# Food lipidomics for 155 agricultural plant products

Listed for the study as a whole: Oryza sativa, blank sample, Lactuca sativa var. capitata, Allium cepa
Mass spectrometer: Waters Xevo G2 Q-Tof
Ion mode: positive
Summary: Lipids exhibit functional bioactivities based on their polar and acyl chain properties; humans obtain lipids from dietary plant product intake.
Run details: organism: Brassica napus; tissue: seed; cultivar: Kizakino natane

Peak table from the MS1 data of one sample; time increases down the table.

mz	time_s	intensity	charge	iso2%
925.787	465	1.5e3	-	-
228.199	465	1.3e3	-	-
977.826	465	1.2e3	-	-
988.866	465	7.8e2	-	-
963.863	465	7.2e2	-	-
779.687	465	4.9e2	-	-
1032.889	465	4.6e2	-	-
338.336	465	4.3e2	-	-
937.821	465	4.3e2	-	-
847.684	466	1.6e3	-	-
952.798	466	1.2e3	-	-
237.172	466	7.9e2	-	-
399.344	467	1.5e3	-	-
863.653	467	8.7e2	-	-
293.180	467	4.6e2	-	-
578.584	469	1.5e3	1	-
987.840	469	6.2e2	-	-
420.316	470	1.6e3	-	-
195.122	470	6.7e2	-	-
905.788	470	6.3e2	-	-
293.197	470	4.4e2	-	-
427.371	471	1.6e3	-	-
279.161	471	1.1e3	-	-
834.737	471	1.1e3	-	-
857.725	471	9.5e2	1	-
913.776	471	4.0e2	-	-
955.793	471	3.8e2	-	-
749.661	473	1.6e3	-	-
832.721	473	1.0e3	-	-
868.503	473	6.0e2	-	-
983.833	475	1.7e3	-	-
984.819	475	1.6e3	1	-
965.763	475	1.2e3	-	-
938.745	475	1.1e3	-	-
989.897	475	9.4e2	-	-
912.736	475	6.5e2	-	-
125.932	475	5.1e2	-	-
983.811	478	1.3e3	-	-
950.779	478	1.3e3	1	-
931.822	478	1.3e3	-	-
982.802	478	1.2e3	-	-
1055.284	478	9.6e2	-	-
939.795	478	8.2e2	-	-
933.842	478	7.9e2	-	-
932.801	478	7.1e2	-	-
781.685	478	6.1e2	-	-
918.673	478	5.9e2	-	-
961.818	480	1.7e3	-	-
924.793	480	1.6e3	-	-
989.858	480	9.8e2	-	-
902.734	480	8.5e2	-	-
193.148	480	7.7e2	-	-
980.819	480	6.1e2	-	-
923.766	482	1.8e3	-	-
859.754	482	1.4e3	-	-
1015.892	482	7.4e2	-	-
996.862	482	4.2e2	-	-
392.290	484	1.6e3	-	-
781.708	484	1.1e3	1	-
948.760	484	4.7e2	-	-
485.430	484	4.3e2	-	-
207.159	484	4.2e2	-	-
392.284	485	1.6e3	-	-
769.700	485	1.3e3	-	-
952.781	485	5.6e2	-	-
198.159	485	4.5e2	-	-
806.725	487	1.5e3	-	-
228.194	487	1.4e3	-	-
860.760	487	5.6e2	-	-
999.872	487	3.8e2	-	-
769.717	488	1.1e3	-	-
893.701	488	8.4e2	-	-
994.849	488	7.6e2	-	-
969.834	488	6.0e2	-	-
151.100	488	5.9e2	-	-
958.784	488	4.9e2	-	-
449.344	488	4.8e2	-	-
144.982	488	3.7e2	-	-
809.742	488	3.5e2	-	-
926.779	489	1.3e3	1	-
871.568	489	1.1e3	-	-
309.232	489	4.7e2	-	-
959.618	491	1.3e3	-	-
190.956	491	1.2e3	-	-
961.628	491	1.2e3	-	-
988.826	491	5.0e2	-	-
988.857	493	1.1e3	-	-
899.962	493	8.9e2	-	-
954.819	493	5.0e2	-	-
309.219	493	4.2e2	-	-
795.736	495	1.6e3	-	-
1014.877	495	1.3e3	-	-
968.800	495	1.2e3	-	-
984.831	495	7.7e2	-	-
904.758	495	5.0e2	-	-
970.818	497	1.5e3	1	-
953.785	497	4.7e2	-	-
195.118	497	3.7e2	-	-
998.864	499	1.3e3	1	-
920.790	499	9.0e2	-	-
